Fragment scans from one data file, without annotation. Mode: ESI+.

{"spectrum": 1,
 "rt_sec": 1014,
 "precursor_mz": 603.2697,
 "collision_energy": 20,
 "ions": [[178.229,3],[180.102,3],[356.134,3],[357.137,3],[415.164,100]]}

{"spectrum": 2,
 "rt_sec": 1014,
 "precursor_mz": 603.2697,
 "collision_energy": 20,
 "ions": [[307.062,2],[356.135,2],[390.704,2],[415.165,100]]}

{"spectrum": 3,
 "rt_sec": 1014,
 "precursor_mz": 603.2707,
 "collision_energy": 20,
 "ions": [[107.944,2],[173.050,2],[200.222,2],[277.016,2],[289.725,2],[293.087,2],[308.779,2],[341.370,2],[415.165,100],[539.091,2]]}

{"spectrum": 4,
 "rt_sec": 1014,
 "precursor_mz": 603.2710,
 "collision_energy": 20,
 "ions": [[162.146,2],[203.131,2],[225.160,2],[357.137,2],[415.165,100],[524.203,2]]}

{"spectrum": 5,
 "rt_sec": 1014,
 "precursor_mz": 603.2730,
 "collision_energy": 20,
 "ions": [[102.897,4],[162.934,4],[178.131,4],[356.133,4],[357.140,5],[379.883,4],[413.352,4],[415.133,6],[415.165,100],[593.069,4]]}

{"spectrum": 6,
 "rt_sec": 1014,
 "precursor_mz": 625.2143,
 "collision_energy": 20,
 "ions": [[272.181,4],[333.102,9],[335.136,4],[339.868,4],[377.092,100],[419.103,8],[437.113,34],[437.147,21],[457.928,4],[479.216,4]]}

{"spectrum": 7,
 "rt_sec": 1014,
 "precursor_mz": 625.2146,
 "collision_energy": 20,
 "ions": [[83.044,3],[303.092,3],[333.102,8],[377.092,100],[377.120,4],[419.103,8],[420.079,3],[437.113,39],[437.147,24],[455.143,4]]}

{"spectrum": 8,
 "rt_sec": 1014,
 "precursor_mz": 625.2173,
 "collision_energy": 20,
 "ions": [[125.044,3],[230.235,3],[245.897,3],[333.102,9],[377.092,100],[402.207,3],[419.102,11],[437.113,41],[437.147,23],[455.147,5]]}

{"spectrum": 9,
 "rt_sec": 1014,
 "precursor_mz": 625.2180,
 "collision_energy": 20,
 "ions": [[94.977,2],[279.091,2],[303.091,2],[333.102,8],[363.111,2],[377.092,100],[419.102,8],[437.113,35],[437.147,6],[448.171,2]]}

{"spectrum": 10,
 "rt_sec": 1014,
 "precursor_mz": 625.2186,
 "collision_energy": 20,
 "ions": [[91.978,2],[188.123,2],[279.090,3],[333.101,10],[363.112,4],[377.091,100],[419.102,8],[437.113,39],[437.146,6],[471.502,2]]}

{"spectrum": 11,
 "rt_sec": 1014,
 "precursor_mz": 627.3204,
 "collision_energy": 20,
 "ions": [[142.182,2],[145.095,2],[147.125,2],[211.120,2],[225.940,2],[232.282,2],[284.761,2],[298.234,2],[531.387,2],[627.320,100]]}

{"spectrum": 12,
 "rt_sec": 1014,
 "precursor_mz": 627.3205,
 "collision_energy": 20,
 "ions": [[90.873,4],[93.979,3],[111.007,3],[171.080,5],[173.907,3],[234.113,4],[281.114,4],[309.131,4],[487.084,9],[627.320,100]]}

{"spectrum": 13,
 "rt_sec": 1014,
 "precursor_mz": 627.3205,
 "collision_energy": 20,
 "ions": [[51.977,3],[79.961,3],[89.943,3],[178.224,3],[234.755,3],[286.690,3],[325.978,3],[337.104,3],[359.920,3],[627.319,100]]}

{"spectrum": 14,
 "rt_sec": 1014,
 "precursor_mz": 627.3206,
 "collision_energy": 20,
 "ions": [[108.067,3],[132.049,3],[178.225,6],[223.030,3],[328.917,4],[381.008,3],[451.134,3],[516.589,3],[575.279,3],[627.319,100]]}

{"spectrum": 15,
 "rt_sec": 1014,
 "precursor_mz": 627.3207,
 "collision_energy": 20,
 "ions": [[219.894,1],[227.745,1],[245.726,1],[367.802,1],[374.823,1],[387.827,1],[399.762,2],[431.658,1],[613.186,1],[627.320,100]]}

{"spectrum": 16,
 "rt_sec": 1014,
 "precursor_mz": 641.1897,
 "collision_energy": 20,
 "ions": [[277.052,24],[319.063,100],[349.073,5],[379.084,22],[393.064,65],[435.074,29],[443.128,5],[449.188,5],[453.082,24],[471.123,7]]}

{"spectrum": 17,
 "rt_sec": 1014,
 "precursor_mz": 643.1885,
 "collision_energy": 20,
 "ions": [[159.176,6],[178.227,9],[321.063,87],[322.071,88],[351.075,7],[381.084,39],[395.064,100],[437.074,8],[455.084,49],[498.583,5]]}

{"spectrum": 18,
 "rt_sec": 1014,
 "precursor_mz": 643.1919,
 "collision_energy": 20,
 "ions": [[178.224,9],[321.064,79],[322.072,69],[381.085,21],[395.064,100],[395.094,6],[437.076,7],[455.086,38],[561.267,5],[574.074,6]]}

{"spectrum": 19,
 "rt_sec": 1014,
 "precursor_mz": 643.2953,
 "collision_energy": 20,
 "ions": [[174.939,2],[204.223,2],[322.070,2],[328.973,2],[389.323,2],[401.805,2],[455.687,2],[549.440,2],[600.716,2],[643.294,100]]}

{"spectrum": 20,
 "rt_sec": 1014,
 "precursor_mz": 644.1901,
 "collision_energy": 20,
 "ions": [[322.062,30],[323.075,14],[352.072,19],[363.145,6],[382.082,39],[382.734,6],[395.065,12],[396.062,100],[438.074,16],[456.082,27]]}

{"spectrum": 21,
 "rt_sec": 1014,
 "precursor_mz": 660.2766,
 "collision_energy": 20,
 "ions": [[171.080,4],[176.071,100],[301.155,6],[309.180,15],[341.006,8],[342.010,6],[352.103,8],[359.161,4],[484.245,14],[496.411,4]]}

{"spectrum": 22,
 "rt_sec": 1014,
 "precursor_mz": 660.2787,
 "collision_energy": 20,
 "ions": [[176.071,100],[184.098,5],[291.172,4],[309.181,25],[323.208,4],[352.104,9],[359.160,6],[472.083,10],[484.246,21],[490.093,5]]}

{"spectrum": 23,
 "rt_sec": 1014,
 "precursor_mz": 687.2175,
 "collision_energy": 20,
 "ions": [[164.079,6],[178.225,16],[280.140,6],[323.080,72],[341.091,100],[383.103,9],[496.363,8],[499.073,10],[499.114,17],[511.185,94]]}

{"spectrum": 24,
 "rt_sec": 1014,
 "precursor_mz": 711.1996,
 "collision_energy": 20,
 "ions": [[415.164,100],[443.138,21],[523.094,8],[541.106,3]]}

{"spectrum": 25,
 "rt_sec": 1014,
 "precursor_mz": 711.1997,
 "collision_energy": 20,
 "ions": [[54.968,3],[90.908,4],[94.975,3],[121.960,5],[341.057,6],[344.727,6],[394.447,6],[415.164,100],[443.137,26],[523.094,10]]}

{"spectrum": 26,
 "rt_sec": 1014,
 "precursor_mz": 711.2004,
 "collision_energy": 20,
 "ions": [[415.164,100],[436.890,3],[443.136,22],[447.110,3],[448.935,2],[523.094,9],[541.104,3],[569.921,3],[701.516,3],[704.621,3]]}

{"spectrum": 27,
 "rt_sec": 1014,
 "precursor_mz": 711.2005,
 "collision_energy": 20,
 "ions": [[85.870,3],[203.924,3],[210.985,3],[215.269,3],[320.356,4],[415.164,100],[443.138,17],[523.097,7],[541.109,3],[636.882,3]]}

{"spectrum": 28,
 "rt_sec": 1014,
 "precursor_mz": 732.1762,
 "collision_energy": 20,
 "ions": [[178.229,3],[279.090,3],[303.091,6],[321.101,3],[333.102,6],[363.110,2],[377.091,100],[419.102,5],[437.077,3],[437.112,15]]}

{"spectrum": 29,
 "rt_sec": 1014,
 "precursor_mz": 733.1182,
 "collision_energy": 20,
 "ions": [[261.050,5],[341.007,100],[359.017,6],[415.100,4]]}

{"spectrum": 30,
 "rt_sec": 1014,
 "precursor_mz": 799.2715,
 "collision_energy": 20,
 "ions": [[159.117,9],[287.125,13],[319.063,13],[333.101,12],[377.091,100],[393.063,16],[401.112,65],[419.101,19],[437.112,69],[509.511,8]]}

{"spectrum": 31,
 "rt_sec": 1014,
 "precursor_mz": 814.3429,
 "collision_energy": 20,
 "ions": [[159.117,24],[178.226,13],[249.988,7],[287.126,10],[345.135,9],[351.748,7],[363.143,100],[378.094,12],[381.153,35],[428.076,7]]}

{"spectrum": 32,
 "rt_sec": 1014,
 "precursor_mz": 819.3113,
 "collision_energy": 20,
 "ions": [[52.911,3],[144.174,3],[242.926,3],[361.114,10],[363.144,4],[403.138,8],[421.148,100],[643.937,3],[754.837,3],[782.465,3]]}

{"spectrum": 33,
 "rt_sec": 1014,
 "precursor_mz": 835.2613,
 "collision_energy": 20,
 "ions": [[178.227,5],[321.103,3],[333.101,7],[377.091,100],[401.990,3],[419.102,8],[437.078,4],[437.112,32],[445.393,3],[547.003,3]]}

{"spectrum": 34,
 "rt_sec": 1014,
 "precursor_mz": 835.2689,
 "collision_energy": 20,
 "ions": [[120.923,4],[178.226,10],[303.090,4],[333.101,10],[377.091,100],[419.103,6],[437.112,35],[748.748,3],[754.861,4],[810.287,4]]}

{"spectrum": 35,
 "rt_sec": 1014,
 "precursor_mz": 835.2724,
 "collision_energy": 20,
 "ions": [[279.090,3],[333.102,10],[349.223,3],[363.112,4],[377.091,100],[419.103,8],[437.113,38],[445.167,3],[461.244,3],[524.548,3]]}

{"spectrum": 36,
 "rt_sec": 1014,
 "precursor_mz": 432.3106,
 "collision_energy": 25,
 "ions": [[89.058,5],[124.951,3],[133.085,4],[142.962,1],[177.111,1],[220.972,1],[256.094,1],[257.078,3],[432.311,100]]}

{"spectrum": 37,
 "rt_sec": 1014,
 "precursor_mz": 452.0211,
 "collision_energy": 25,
 "ions": [[274.003,16],[288.031,8],[304.026,18],[306.042,10],[330.963,5],[331.038,13],[347.032,100],[349.048,22],[365.043,34],[410.994,5]]}

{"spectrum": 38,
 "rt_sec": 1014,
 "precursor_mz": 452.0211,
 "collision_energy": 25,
 "ions": [[274.003,15],[275.162,6],[288.032,7],[304.027,19],[306.042,7],[330.962,8],[331.038,14],[347.033,100],[349.049,19],[365.043,24]]}

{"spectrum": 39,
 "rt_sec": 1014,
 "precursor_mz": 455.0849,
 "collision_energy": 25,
 "ions": [[146.060,11],[235.063,16],[253.073,69],[263.022,72],[263.056,27],[263.069,15],[279.086,11],[279.157,32],[321.064,70],[322.071,100]]}

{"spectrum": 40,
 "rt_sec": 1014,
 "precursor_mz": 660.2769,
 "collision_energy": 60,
 "ions": [[83.086,4],[128.010,3],[138.091,3],[159.117,4],[161.047,25],[166.086,3],[171.081,3],[176.071,100],[524.138,3],[610.417,3]]}

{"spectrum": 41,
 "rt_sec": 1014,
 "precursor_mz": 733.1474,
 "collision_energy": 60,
 "ions": [[56.965,88],[98.976,100],[115.007,39],[116.986,86],[134.997,29],[157.017,65],[175.028,35],[233.085,61],[235.064,33],[275.095,77]]}

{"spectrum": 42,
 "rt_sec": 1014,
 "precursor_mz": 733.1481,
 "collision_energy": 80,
 "ions": [[56.965,100],[84.960,8],[98.976,53],[115.007,28],[116.986,47],[133.017,13],[134.997,17],[205.054,10],[217.053,7],[233.085,8]]}

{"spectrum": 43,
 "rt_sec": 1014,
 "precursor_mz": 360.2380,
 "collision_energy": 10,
 "ions": [[359.262,2],[360.111,1],[360.135,2],[360.185,1],[360.238,100]]}

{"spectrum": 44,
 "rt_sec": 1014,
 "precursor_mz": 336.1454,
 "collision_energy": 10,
 "ions": [[117.968,2],[158.118,2],[173.217,2],[178.226,7],[186.930,1],[251.923,2],[313.131,3],[318.137,2],[331.915,2],[336.146,100]]}

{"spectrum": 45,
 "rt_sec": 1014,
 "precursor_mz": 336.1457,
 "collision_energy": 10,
 "ions": [[153.977,1],[182.907,1],[182.986,1],[205.099,1],[227.899,1],[238.808,1],[269.960,1],[313.132,2],[318.137,2],[336.146,100]]}

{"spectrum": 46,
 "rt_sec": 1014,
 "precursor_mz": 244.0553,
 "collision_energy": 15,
 "ions": [[159.007,8],[185.024,8],[191.107,9],[198.136,9],[203.034,63],[221.046,12],[226.108,8],[226.181,100],[227.129,7],[227.201,6]]}

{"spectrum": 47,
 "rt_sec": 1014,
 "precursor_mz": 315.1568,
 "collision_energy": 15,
 "ions": [[187.112,1],[243.139,2],[269.191,1],[271.141,1],[293.144,2],[315.157,100]]}

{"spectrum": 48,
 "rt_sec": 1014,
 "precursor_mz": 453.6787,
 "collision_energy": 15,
 "ions": [[277.107,5],[277.141,7],[318.099,4],[319.100,5],[327.104,6],[328.103,9],[391.133,12],[392.134,7],[445.165,7],[453.678,100]]}

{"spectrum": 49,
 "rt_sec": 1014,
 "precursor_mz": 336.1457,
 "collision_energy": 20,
 "ions": [[138.041,5],[178.225,9],[251.309,6],[277.072,5],[295.121,8],[296.245,5],[300.127,5],[313.133,7],[318.137,7],[336.146,100]]}

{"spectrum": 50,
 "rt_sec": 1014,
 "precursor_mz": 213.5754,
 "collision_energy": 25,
 "ions": [[84.959,37],[93.069,45],[107.085,40],[116.985,30],[134.996,31],[149.940,81],[167.971,54],[190.987,64],[193.062,67],[202.067,100]]}

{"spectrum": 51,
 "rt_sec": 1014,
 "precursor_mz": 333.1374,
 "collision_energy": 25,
 "ions": [[83.022,7],[203.066,5],[235.101,8],[251.899,7],[279.090,25],[297.102,5],[304.134,5],[305.048,4],[309.902,6],[333.136,100]]}

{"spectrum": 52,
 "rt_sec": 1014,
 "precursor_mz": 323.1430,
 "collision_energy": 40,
 "ions": [[89.060,9],[138.033,100],[147.038,27],[160.046,35],[179.001,12],[182.059,15],[205.016,30],[233.070,8],[249.042,17],[293.068,12]]}

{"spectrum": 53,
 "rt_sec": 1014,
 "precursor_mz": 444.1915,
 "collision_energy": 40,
 "ions": [[233.071,8],[234.064,6],[242.076,10],[265.123,8],[269.063,12],[283.133,9],[286.109,6],[300.107,17],[309.112,78],[318.118,100]]}

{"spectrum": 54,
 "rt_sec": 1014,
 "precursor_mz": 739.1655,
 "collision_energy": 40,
 "ions": [[159.117,7],[217.060,4],[245.114,4],[261.050,100],[267.097,3],[277.045,7],[287.125,4],[341.006,17],[403.137,5],[421.147,40]]}

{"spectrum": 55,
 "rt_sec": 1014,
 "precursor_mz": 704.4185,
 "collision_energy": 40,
 "ions": [[114.067,100]]}

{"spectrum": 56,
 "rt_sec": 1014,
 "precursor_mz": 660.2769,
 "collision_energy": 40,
 "ions": [[159.117,5],[166.087,4],[176.071,100],[217.956,4],[261.050,23],[262.053,19],[301.154,5],[341.007,4],[390.660,4],[417.090,5]]}

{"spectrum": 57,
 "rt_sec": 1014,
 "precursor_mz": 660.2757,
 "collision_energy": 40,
 "ions": [[58.955,3],[116.993,4],[126.091,5],[159.117,4],[171.080,6],[176.071,100],[261.049,21],[262.053,13],[342.011,4],[451.854,4]]}

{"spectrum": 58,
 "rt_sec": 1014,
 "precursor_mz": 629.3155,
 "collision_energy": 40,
 "ions": [[163.028,17],[189.044,28],[207.055,32],[233.070,100],[251.081,22],[259.086,17],[277.096,73],[321.123,27],[365.150,15],[629.316,55]]}

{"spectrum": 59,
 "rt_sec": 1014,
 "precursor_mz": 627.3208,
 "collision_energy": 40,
 "ions": [[80.948,6],[162.152,5],[237.216,6],[308.761,6],[406.061,6],[421.188,6],[423.010,6],[441.123,5],[569.314,83],[627.320,100]]}

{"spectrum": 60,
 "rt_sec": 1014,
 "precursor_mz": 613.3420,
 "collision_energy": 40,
 "ions": [[152.986,1],[194.097,4],[237.103,1],[238.106,1],[293.059,1],[311.071,1],[315.768,1],[516.969,1],[561.876,1],[613.342,100]]}

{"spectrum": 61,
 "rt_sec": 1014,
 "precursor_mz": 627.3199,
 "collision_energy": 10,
 "ions": [[627.320,100]]}

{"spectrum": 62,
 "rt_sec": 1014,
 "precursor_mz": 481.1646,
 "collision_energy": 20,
 "ions": [[178.226,1],[194.096,2],[237.102,3],[245.069,3],[305.100,1],[305.157,1],[361.113,1],[463.121,3],[463.155,2],[481.165,100]]}

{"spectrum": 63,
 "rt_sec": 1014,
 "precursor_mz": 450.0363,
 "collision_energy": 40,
 "ions": [[171.081,100],[178.227,25],[189.967,15],[247.017,17],[248.024,60],[258.009,22],[260.025,16],[276.020,11],[288.019,42],[316.014,13]]}

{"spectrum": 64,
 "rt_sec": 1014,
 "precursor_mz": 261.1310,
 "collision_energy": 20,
 "ions": [[261.131,100]]}

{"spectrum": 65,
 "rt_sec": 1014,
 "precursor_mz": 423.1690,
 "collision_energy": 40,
 "ions": [[113.107,9],[153.070,8],[154.078,21],[171.081,10],[181.065,18],[182.073,31],[189.047,49],[189.124,100],[199.031,11],[217.042,43]]}

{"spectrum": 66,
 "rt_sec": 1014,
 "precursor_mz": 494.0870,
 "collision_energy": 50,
 "ions": [[187.111,44],[206.038,48],[208.017,38],[226.028,42],[228.059,100],[229.121,34],[230.074,52],[274.064,42],[275.072,90],[319.062,44]]}

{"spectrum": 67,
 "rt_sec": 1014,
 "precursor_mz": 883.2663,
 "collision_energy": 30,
 "ions": [[194.097,11],[237.103,11],[277.095,100],[313.104,6],[337.104,7],[349.105,4],[365.099,3],[369.055,4],[453.126,8],[471.126,4]]}

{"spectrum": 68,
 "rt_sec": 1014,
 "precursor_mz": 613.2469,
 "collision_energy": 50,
 "ions": [[133.016,24],[163.027,41],[177.043,43],[189.043,52],[203.058,22],[207.053,42],[221.069,21],[233.069,100],[251.080,21],[277.095,36]]}

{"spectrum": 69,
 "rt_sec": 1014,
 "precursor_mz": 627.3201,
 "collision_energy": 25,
 "ions": [[569.315,1],[627.320,100]]}

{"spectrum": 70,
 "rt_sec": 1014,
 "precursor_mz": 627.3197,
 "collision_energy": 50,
 "ions": [[150.895,6],[171.081,45],[173.051,7],[245.025,8],[266.031,7],[283.066,7],[382.938,7],[525.287,8],[569.315,100],[627.318,17]]}

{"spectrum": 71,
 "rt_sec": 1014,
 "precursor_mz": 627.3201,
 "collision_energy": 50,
 "ions": [[159.117,2],[171.080,5],[300.263,2],[569.314,100],[627.320,13]]}

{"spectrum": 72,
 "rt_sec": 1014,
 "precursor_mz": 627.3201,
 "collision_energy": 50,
 "ions": [[57.941,6],[77.041,5],[178.228,8],[238.013,6],[275.163,6],[525.286,7],[569.314,100],[576.545,6],[580.210,6],[627.319,20]]}

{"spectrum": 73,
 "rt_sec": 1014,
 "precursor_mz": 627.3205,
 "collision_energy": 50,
 "ions": [[70.065,2],[159.117,2],[171.080,10],[178.227,6],[257.321,2],[352.781,2],[525.289,2],[569.314,100],[627.320,20]]}

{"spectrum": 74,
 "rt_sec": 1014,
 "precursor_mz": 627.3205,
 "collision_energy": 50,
 "ions": [[72.043,3],[84.878,3],[171.080,5],[220.140,3],[341.690,3],[507.025,3],[527.948,3],[569.315,100],[587.621,3],[627.318,16]]}

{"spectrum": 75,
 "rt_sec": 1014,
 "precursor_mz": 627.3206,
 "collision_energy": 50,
 "ions": [[71.003,4],[107.107,4],[392.215,5],[397.088,9],[491.872,5],[500.852,6],[517.987,5],[569.314,100],[577.711,6],[627.321,20]]}

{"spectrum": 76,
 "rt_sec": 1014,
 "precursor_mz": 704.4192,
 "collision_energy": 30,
 "ions": [[114.066,100],[133.086,2]]}

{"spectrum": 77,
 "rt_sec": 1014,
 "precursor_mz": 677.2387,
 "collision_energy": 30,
 "ions": [[265.123,63],[283.095,19],[283.133,100],[293.147,18],[315.130,29],[327.124,40],[333.149,25],[350.176,87],[389.211,18],[407.080,37]]}

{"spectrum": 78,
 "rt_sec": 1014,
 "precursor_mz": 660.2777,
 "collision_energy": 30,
 "ions": [[50.054,2],[171.081,3],[176.071,100],[178.228,3],[291.170,9],[309.183,4],[339.285,2],[352.104,4],[534.843,2]]}

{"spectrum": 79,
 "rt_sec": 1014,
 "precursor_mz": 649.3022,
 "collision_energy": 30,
 "ions": [[72.896,2],[103.039,3],[133.170,2],[144.027,2],[159.117,2],[267.010,2],[352.762,2],[467.897,3],[490.383,2],[649.302,100]]}

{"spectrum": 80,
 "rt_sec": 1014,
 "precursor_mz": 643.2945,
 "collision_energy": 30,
 "ions": [[178.229,4],[236.016,3],[248.163,2],[321.063,3],[468.289,2],[504.808,3],[585.286,3],[586.666,2],[624.221,2],[643.292,100]]}

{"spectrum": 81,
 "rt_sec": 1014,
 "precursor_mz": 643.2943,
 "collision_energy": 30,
 "ions": [[178.214,3],[208.021,1],[271.132,1],[312.058,1],[321.062,2],[322.071,2],[356.263,1],[462.781,2],[585.288,3],[643.293,100]]}

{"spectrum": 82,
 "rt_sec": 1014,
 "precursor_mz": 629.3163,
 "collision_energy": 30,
 "ions": [[114.067,4],[255.055,10],[274.046,4],[283.086,10],[293.686,4],[301.096,4],[304.039,5],[485.291,4],[553.782,4],[629.315,100]]}

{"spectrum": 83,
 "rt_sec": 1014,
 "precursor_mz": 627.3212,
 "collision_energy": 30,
 "ions": [[159.117,2],[210.170,2],[224.118,2],[273.870,2],[290.973,2],[332.945,2],[340.203,2],[389.816,2],[569.315,4],[627.320,100]]}

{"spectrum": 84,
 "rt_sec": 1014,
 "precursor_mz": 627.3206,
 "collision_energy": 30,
 "ions": [[149.087,2],[159.116,2],[303.223,2],[313.389,2],[369.749,1],[401.695,2],[542.249,2],[544.660,2],[588.310,1],[627.320,100]]}

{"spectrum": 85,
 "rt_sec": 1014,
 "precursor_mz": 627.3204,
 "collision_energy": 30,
 "ions": [[171.080,8],[217.751,4],[316.659,3],[347.032,4],[350.300,4],[452.299,3],[487.081,4],[551.229,4],[569.314,6],[627.319,100]]}

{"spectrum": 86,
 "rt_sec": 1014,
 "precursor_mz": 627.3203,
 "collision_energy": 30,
 "ions": [[67.024,2],[164.881,2],[189.898,2],[388.017,2],[451.133,3],[520.965,2],[526.395,2],[569.314,5],[575.565,3],[627.320,100]]}

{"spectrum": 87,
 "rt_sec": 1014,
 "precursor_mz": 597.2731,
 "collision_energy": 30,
 "ions": [[287.984,5],[325.096,4],[386.134,4],[391.057,4],[403.027,4],[403.113,9],[404.144,13],[422.154,5],[539.268,12],[597.273,100]]}

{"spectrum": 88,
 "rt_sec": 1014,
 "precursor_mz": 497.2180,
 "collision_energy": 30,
 "ions": [[245.070,4],[265.123,73],[266.107,6],[283.133,100],[301.143,14],[321.169,5],[327.123,8],[373.128,5],[453.228,20],[497.216,12]]}

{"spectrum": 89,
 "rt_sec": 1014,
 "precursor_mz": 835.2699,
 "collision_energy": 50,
 "ions": [[98.976,14],[157.017,26],[233.085,30],[235.064,14],[235.100,25],[275.095,78],[279.091,20],[293.106,17],[303.090,100],[321.101,29]]}

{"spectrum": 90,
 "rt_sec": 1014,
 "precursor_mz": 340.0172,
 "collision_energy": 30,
 "ions": [[199.027,7],[237.044,11],[255.055,59],[273.065,23],[298.990,18],[299.043,12],[302.047,13],[317.001,100],[317.069,9],[335.011,66]]}

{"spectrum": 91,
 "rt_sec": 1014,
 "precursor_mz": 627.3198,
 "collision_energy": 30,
 "ions": [[569.314,6],[627.320,100]]}

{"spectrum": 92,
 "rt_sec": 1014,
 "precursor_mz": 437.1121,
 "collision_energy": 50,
 "ions": [[56.965,100],[98.975,64],[115.006,38],[116.986,55],[157.017,52],[233.085,76],[235.064,24],[235.100,38],[275.095,57],[303.090,21]]}

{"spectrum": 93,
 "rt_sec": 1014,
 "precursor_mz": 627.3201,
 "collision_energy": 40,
 "ions": [[171.080,2],[569.315,80],[627.320,100]]}

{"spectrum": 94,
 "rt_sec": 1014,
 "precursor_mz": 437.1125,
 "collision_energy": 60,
 "ions": [[56.965,100],[98.976,57],[115.007,36],[116.986,50],[133.017,24],[134.997,19],[157.017,14],[215.074,19],[233.085,42],[235.101,11]]}

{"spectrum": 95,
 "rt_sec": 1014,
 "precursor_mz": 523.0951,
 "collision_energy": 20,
 "ions": [[227.059,6],[245.070,38],[263.080,12],[325.027,3],[443.138,100],[523.095,4]]}

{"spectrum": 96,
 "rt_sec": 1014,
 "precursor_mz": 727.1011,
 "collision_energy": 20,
 "ions": [[171.081,3],[371.044,100],[389.055,16],[413.054,7],[431.065,14],[449.076,4],[511.022,2],[513.123,3]]}

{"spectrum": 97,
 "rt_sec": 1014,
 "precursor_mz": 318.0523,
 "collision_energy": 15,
 "ions": [[295.090,1],[318.052,100]]}

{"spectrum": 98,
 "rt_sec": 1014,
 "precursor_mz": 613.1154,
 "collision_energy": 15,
 "ions": [[318.052,100]]}

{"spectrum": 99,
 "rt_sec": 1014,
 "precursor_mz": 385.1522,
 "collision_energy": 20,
 "ions": [[191.143,3],[209.115,54],[227.059,14],[245.070,100],[263.081,35],[264.053,3],[268.086,2],[341.164,2],[385.147,12]]}

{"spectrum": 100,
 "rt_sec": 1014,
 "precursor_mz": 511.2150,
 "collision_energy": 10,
 "ions": [[178.228,1],[511.215,100]]}

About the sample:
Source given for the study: Homo sapiens
Title: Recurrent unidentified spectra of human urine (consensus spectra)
